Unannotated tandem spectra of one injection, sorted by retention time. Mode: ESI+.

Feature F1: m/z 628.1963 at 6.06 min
73.0463:100 266.9996:79 281.0510:54 207.0326:38 355.0699:31 341.0174:31 223.0630:21 147.0652:12 324.9850:8 265.0208:5 149.0441:5 208.0319:5 282.0550:4 342.0193:4

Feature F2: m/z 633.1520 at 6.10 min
633.1518:100 349.1964:18 147.0642:14 366.1902:12 83.0840:11 475.3402:9 109.0994:9 615.4584:9 218.9543:5 562.4067:4 404.2147:4 313.2533:4 604.3627:4 629.9263:4

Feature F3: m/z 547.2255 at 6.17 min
223.0640:100 307.1582:99 381.1758:60 371.1018:58 355.0703:30 233.1385:29 455.1932:11 297.0830:8 177.0773:7 309.0825:7 323.0982:6 193.0169:6 382.1819:6 149.0450:5

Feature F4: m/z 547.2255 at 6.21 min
223.0643:100 307.1574:61 371.0990:40 381.1759:30 355.0706:30 297.0828:17 439.1616:13 233.1384:11 309.0792:9 455.1924:8 470.3395:7 185.1172:7 179.1059:7 383.0606:6

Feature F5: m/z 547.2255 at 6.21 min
223.0647:100 307.1579:62 281.0503:59 193.0159:40 355.0692:36 207.0324:26 233.1378:26 253.0224:16 97.1012:14 267.0347:14 356.0721:13 313.2731:11 371.0991:10 282.0488:10

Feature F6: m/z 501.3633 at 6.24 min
148.0129:100 189.0516:38 110.0339:36 203.0654:31 190.0589:22 111.0408:21 218.0860:17 221.0814:16 158.0566:14 179.0296:11 148.1776:7 458.0764:5 148.0626:5 305.1538:5

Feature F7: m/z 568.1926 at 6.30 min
371.1020:100 519.1398:56 503.1075:29 281.0518:29 355.0697:26 237.0791:25 297.0832:11 372.1028:8 223.0635:8 445.1191:5 415.0361:5 520.1424:5 504.1088:3 147.0645:3

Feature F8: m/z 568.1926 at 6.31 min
73.0465:100 281.0516:87 237.0799:71 266.9996:50 207.0319:35 147.0650:26 223.0634:14 355.0695:11 265.0206:9 207.0670:9 326.9661:6 341.0177:6 163.0611:4 73.0789:4

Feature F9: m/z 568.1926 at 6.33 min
281.0510:100 355.0706:96 237.0799:65 223.0640:45 371.1025:38 415.0363:20 266.9996:20 73.0463:16 341.0181:14 503.1057:14 163.0584:12 297.0822:11 147.0652:11 221.0839:11

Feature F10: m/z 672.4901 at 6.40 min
672.4902:100 335.2188:75 336.2228:46 392.2494:30 391.2454:19 572.3961:14 338.2746:9 125.0950:9 195.0981:8 370.2664:7 179.1049:6 95.0859:6 359.2556:4 417.2592:3

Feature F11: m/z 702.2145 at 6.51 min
371.1017:100 355.0706:91 429.0892:81 445.1208:50 341.0182:36 223.0636:31 281.0516:26 297.0821:21 372.1014:10 356.0712:8 73.0465:7 149.0446:7 503.1041:6 430.0915:6

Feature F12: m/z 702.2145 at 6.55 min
355.0706:100 281.0515:99 73.0467:97 266.9989:88 341.0186:77 223.0641:58 147.0647:24 207.0311:22 149.0443:13 342.0179:7 45.0325:6 224.0672:5 221.0835:5 74.0458:5

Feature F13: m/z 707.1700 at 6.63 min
707.1685:100 345.0177:37 382.2247:33 135.1133:12 547.3898:9 547.3138:7 465.2482:7 267.7935:5 596.0137:4 327.8784:4 561.4037:3 657.5068:3 382.2661:3 382.3297:2

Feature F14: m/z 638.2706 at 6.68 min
355.0702:100 371.1016:76 223.0637:47 307.1567:37 455.1941:24 397.1137:16 281.0490:14 381.1756:12 439.1632:11 297.0805:9 193.0155:8 73.0451:8 349.2352:7 266.9974:6

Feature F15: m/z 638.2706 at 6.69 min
73.0467:100 223.0646:66 266.9993:58 253.0190:55 281.0515:53 307.1560:39 193.0155:38 178.9996:34 355.0704:20 207.0333:18 339.0390:14 267.0305:13 251.0942:9 59.0316:8

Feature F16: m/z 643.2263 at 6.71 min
643.2274:100 268.9969:8 511.9692:7 313.2736:7 508.6635:6 278.2151:5 150.1336:4 351.2587:4 626.4098:3 508.4078:3 109.0997:3 640.5595:2 560.7893:2 508.6970:2

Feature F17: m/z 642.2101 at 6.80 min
355.0699:100 371.1013:47 237.0789:36 281.0496:24 445.1184:22 429.0854:16 221.0850:12 163.0628:12 297.0823:12 372.0993:11 339.2473:11 313.2716:10 325.2353:9 223.0632:9

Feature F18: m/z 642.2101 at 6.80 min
73.0467:100 266.9982:65 281.0516:64 237.0782:45 355.0694:22 207.0335:18 324.9896:12 221.0854:12 325.2331:10 223.0660:8 341.0168:8 147.0654:7 312.2335:6 356.0807:6

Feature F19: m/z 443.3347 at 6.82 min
443.3386:100 199.1467:46 94.8869:16 248.3124:9

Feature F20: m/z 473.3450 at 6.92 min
473.3488:100 429.2793:33 429.3209:3

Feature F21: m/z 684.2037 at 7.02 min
341.0183:100 73.0466:56 266.9991:41 221.0841:25 207.0323:22 147.0651:18 281.0496:16 355.0692:12 400.9845:12 429.0880:4 282.0538:4 208.0304:4 222.0900:3 339.0353:3

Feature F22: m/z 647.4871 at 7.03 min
519.3668:100 207.0988:33 263.1246:19 313.2749:10 85.1007:6 153.0553:5 335.1436:4 207.0450:4 463.3380:4 520.3738:4 111.1160:3 519.4744:3 60.0438:2 253.1055:2

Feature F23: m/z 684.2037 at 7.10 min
684.2024:100 429.0893:17 355.0693:8 281.0529:4 88.0748:4 617.4841:3 680.1172:3 221.0822:3 572.4757:2 426.4611:1 277.1765:1 429.1697:1 635.4622:1 618.2109:1

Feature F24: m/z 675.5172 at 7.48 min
587.4280:100 675.5189:94 657.5001:80 546.4253:47 658.5140:18 535.3933:17 351.2151:15 101.0705:14 79.0147:12 460.3136:12 363.2892:12 373.2348:11 588.4257:9 422.2925:8

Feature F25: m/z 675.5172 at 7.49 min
587.4290:100 151.0334:24 211.0549:24 137.1322:21 335.2190:19 435.3076:17 588.4306:16 341.3069:15 267.1161:13 139.0359:12 239.0902:11 546.4240:10 225.0705:10 206.1291:10

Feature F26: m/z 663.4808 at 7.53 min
463.3366:100 407.2738:79 507.3566:36 313.2760:34 363.1804:33 503.3773:29 507.7476:26 659.2371:22 517.3862:21 649.6625:20 181.0433:19 385.1647:16 309.1629:11 264.7486:10

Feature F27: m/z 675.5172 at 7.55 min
547.3964:100 435.3064:56 171.0984:48 45.0326:46 167.0660:46 199.1301:45 207.0982:40 303.1536:37 587.4311:37 334.3507:32 135.0770:28 341.3033:27 464.3420:27 477.3503:27

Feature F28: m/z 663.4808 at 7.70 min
507.3649:100 394.2717:87 617.4794:16 507.4064:16 506.3567:16 507.5405:10 223.2155:8 223.1310:8 508.0267:8 93.0246:7 518.3915:7 563.3840:6 517.5084:6 566.3226:6

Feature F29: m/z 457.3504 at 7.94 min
457.3531:100 232.2031:26 53.2847:7 275.5510:6 244.6338:3

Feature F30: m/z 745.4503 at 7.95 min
699.4436:100 682.4373:13 653.4418:10 625.4429:9 88.0739:6 433.3257:5 639.4147:5 654.4458:5 436.2000:4 553.3897:4 626.4409:3 419.2104:3 656.4523:3 699.5540:3

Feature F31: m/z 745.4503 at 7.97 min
699.4450:100 653.4364:28 682.4398:24 700.4525:12 625.4439:9 543.3225:7 251.1275:6 745.4509:6 60.0445:5 504.3106:4 655.4502:4 626.4028:4 153.0519:4 547.3240:3

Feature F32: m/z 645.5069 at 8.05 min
645.5038:100 375.2498:88 319.2271:30 389.2667:25 320.9869:14 327.2914:14 276.2059:11 522.3875:6 361.8348:5 641.7238:4 375.3550:3

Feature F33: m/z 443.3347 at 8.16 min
443.3340:100 196.0408:7

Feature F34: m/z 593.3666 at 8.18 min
505.6859:100 109.1023:86 478.5346:44 433.4521:37 277.1476:30 374.3581:26 335.1942:24 445.6910:6

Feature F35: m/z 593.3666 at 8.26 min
547.3604:100 375.2510:15 319.2222:14 211.0925:10 529.3510:9 530.3571:6 267.1183:6 501.3602:5 375.1793:4 225.0713:3 95.0831:3 547.4787:3 547.9109:3 548.3541:2

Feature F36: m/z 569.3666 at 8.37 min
523.3592:100 211.0938:22 313.2727:21 463.3377:19 335.2534:18 450.3303:12 449.3241:10 505.3459:10 334.2489:9 395.2728:6 407.2791:6 523.8376:5 523.5257:5 138.0280:5

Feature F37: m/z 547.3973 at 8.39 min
68.0570:100 103.0398:96 85.0993:79 291.1568:63 455.0576:52 235.1260:35 67.0522:15 68.0806:12 291.1922:10 68.0997:5 501.2940:4 545.4061:4 98.0807:4

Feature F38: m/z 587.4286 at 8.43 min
587.4281:100 309.1938:15 275.1728:9 331.1844:5 275.1919:4 313.2721:3 584.4894:3 519.3129:2 501.8041:2 309.2600:1 188.1667:1 584.5226:1

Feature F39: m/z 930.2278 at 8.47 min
930.2254:100 87.0424:5 634.7420:1 925.4934:1 924.8654:1 242.2834:1 925.0198:1

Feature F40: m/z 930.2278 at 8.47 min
930.2266:100 533.4164:4 531.3693:3 351.1548:2 883.6953:2 360.0557:2 927.6600:1 925.1947:1 717.5942:1 357.0732:1 531.4141:1 659.0493:1

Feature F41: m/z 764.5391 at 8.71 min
102.0912:100 60.0441:43 764.5390:40 101.0706:6

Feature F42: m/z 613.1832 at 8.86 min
357.0691:100 358.0681:83 613.1822:77 356.0718:75 224.0830:47 73.0461:45 268.0011:29 268.9950:28 222.0846:28 147.0642:27 359.0689:19 355.0724:18 283.0525:18 281.0512:17

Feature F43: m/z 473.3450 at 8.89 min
473.3428:100 427.7340:4

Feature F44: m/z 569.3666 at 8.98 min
523.3616:100 449.3266:18 505.3441:17 450.3254:11 394.2692:9 323.1891:8 407.1899:8 251.1240:7 523.5842:7 463.3406:6 518.8244:6 521.3372:6 506.3590:6 198.0507:4

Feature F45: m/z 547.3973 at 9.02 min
212.7943:100 108.9453:23 337.3765:17 235.1243:15 212.8712:11 212.8865:10 291.1447:6 212.9318:4

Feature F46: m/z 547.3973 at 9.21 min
235.1267:100 547.3896:87 107.0844:61 291.1563:58 81.0682:45 57.0704:37 195.1397:22 67.0519:21 97.0635:16 107.1134:7 522.3560:6 360.1573:4 107.1412:4 235.2034:3

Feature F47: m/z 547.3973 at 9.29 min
57.0333:100 159.1182:85 235.1265:55 57.0713:51 291.1581:38 236.1310:27 239.2375:26 313.3391:14 236.0045:13 235.8136:11 159.1436:8 235.2196:8 291.2137:3 235.8354:3

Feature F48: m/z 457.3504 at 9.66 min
457.3528:100 275.1108:34 261.1301:33 385.2537:19 275.1725:2 319.8372:2 385.3016:2 261.1901:2 317.9001:1 355.8058:1

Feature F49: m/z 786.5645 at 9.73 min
102.0916:100 60.0446:36 786.5641:15 103.0950:5

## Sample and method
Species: Thapsia garganica
Preparation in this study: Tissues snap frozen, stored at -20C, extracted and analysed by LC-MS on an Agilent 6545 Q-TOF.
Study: Thapsia Chemical Defense
